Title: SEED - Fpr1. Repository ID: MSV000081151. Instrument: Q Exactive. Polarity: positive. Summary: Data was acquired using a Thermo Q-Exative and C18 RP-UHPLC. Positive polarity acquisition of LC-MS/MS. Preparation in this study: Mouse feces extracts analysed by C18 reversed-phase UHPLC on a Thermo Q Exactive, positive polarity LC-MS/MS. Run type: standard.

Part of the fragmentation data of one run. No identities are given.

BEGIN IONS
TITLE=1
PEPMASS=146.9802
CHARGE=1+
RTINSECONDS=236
64.928 176
69.034 67
83.013 48
84.960 89
88.953 46
97.008 74
105.954 89
122.019 92
123.023 40
123.964 999
124.015 389
142.026 58
146.980 42
END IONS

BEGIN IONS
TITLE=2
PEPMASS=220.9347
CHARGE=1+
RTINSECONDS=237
90.977 999
174.985 135
189.133 32
198.001 49
END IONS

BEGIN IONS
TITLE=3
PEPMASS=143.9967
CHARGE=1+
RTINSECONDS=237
56.965 90
70.013 187
79.018 999
84.960 216
88.023 422
102.970 41
121.966 77
122.019 102
END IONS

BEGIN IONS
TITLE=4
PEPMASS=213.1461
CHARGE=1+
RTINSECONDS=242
53.986 52
76.922 56
82.945 113
83.022 145
84.960 104
88.076 371
88.953 137
105.052 55
118.915 54
121.101 65
131.930 97
147.989 74
149.940 314
150.099 61
194.010 68
213.144 999
END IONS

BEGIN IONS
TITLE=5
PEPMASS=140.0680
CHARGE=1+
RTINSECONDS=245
56.965 889
74.097 632
97.991 57
114.089 51
116.002 27
116.965 60
140.068 999
END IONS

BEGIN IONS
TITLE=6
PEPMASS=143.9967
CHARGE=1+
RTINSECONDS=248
56.965 84
70.013 182
79.018 999
84.960 163
88.023 437
102.970 33
121.966 75
122.019 89
END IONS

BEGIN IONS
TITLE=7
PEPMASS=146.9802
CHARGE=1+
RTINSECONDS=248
64.928 145
69.034 52
83.013 57
84.960 69
88.953 38
105.954 88
122.019 71
123.023 41
123.964 999
124.015 352
END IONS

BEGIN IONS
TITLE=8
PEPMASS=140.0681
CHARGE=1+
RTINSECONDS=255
56.965 954
74.097 675
97.991 68
114.089 53
116.965 62
116.972 35
140.068 999
END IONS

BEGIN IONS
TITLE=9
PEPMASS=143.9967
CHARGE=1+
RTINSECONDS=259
56.965 86
70.013 192
79.018 999
84.960 147
88.023 445
102.970 31
121.966 79
122.019 82
END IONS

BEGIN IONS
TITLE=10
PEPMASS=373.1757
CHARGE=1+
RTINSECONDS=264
282.076 182
300.086 999
301.090 100
328.117 128
END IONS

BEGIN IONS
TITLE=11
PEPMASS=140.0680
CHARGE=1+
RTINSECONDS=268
56.965 889
74.097 604
97.991 62
114.089 54
116.002 28
116.965 40
116.973 31
140.068 999
END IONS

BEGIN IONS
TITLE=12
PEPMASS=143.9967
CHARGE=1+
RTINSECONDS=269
56.965 90
70.013 187
79.018 999
84.960 120
88.023 427
121.966 72
122.019 61
END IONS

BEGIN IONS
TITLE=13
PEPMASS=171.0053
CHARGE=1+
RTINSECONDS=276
87.044 163
99.003 111
122.019 668
130.966 38
132.004 234
148.977 88
149.940 54
150.014 999
END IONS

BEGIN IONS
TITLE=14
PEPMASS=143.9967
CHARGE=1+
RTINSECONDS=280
56.965 89
70.013 189
79.018 999
84.960 98
88.023 418
121.966 76
122.019 56
END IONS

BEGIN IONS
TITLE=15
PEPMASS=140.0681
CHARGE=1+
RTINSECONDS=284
56.965 931
74.097 632
97.991 49
114.089 51
116.002 34
116.965 38
116.973 31
140.068 999
END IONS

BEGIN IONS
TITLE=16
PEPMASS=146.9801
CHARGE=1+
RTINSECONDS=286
64.928 181
69.034 39
83.013 62
84.960 39
92.018 36
105.954 79
122.019 48
123.964 999
124.015 223
146.981 36
END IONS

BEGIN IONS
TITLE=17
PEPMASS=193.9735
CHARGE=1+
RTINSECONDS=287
58.066 326
107.049 45
135.044 999
END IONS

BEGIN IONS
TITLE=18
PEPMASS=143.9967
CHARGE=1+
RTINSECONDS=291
56.965 86
70.013 193
79.018 999
84.960 92
88.023 407
121.966 84
122.019 54
END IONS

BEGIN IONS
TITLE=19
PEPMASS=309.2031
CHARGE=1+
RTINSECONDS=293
52.947 67
80.948 107
238.086 336
282.074 299
286.928 88
309.202 999
END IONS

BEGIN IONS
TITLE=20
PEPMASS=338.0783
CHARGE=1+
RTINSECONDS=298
65.010 105
71.065 101
80.948 138
140.068 142
171.138 202
203.141 116
232.927 266
233.041 133
296.255 999
297.258 227
END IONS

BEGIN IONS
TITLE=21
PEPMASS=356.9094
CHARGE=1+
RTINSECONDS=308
58.056 42
63.906 43
69.038 40
80.948 196
90.977 999
95.970 42
127.091 47
200.831 46
220.935 472
257.199 51
266.080 244
270.934 52
288.921 76
324.122 254
325.126 85
328.116 181
329.120 86
END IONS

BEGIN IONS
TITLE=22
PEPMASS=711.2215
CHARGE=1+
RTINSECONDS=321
316.085 134
334.096 37
370.060 51
398.091 999
399.094 92
416.102 241
END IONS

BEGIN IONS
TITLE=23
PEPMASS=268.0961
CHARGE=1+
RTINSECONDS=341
78.104 21
80.948 40
87.044 54
90.977 39
101.059 106
170.910 22
172.097 116
172.977 34
186.113 135
212.107 42
268.096 999
END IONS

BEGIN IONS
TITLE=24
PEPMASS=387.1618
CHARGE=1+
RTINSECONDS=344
59.029 49
72.098 56
136.921 127
154.932 325
171.130 66
172.943 830
190.953 548
237.176 61
323.120 332
341.130 999
END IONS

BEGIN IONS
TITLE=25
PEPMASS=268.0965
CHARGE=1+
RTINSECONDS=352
55.891 32
80.948 185
87.044 170
90.977 86
101.060 246
172.097 244
172.978 56
175.802 41
186.113 360
200.092 45
212.107 69
265.001 41
268.096 999
END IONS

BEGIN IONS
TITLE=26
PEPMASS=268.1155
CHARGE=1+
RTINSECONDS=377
80.948 595
87.044 524
90.977 125
98.984 673
101.060 665
124.154 129
136.062 151
172.097 653
172.977 205
186.112 999
194.079 133
248.839 140
249.108 113
END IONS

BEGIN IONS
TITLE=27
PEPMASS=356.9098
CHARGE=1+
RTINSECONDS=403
80.948 67
90.977 999
220.935 546
276.223 32
288.920 229
END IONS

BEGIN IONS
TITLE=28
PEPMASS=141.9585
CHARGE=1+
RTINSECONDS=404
56.965 86
70.013 169
79.018 999
88.023 480
113.964 30
END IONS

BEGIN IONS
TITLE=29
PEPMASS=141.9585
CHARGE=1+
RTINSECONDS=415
56.965 90
70.013 168
79.018 999
88.023 528
113.964 48
END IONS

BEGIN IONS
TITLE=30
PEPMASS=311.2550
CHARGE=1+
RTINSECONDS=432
55.010 43
80.948 71
84.043 44
90.976 201
92.973 49
107.967 299
108.044 57
152.909 52
156.011 97
156.077 117
158.965 50
284.088 57
311.255 999
END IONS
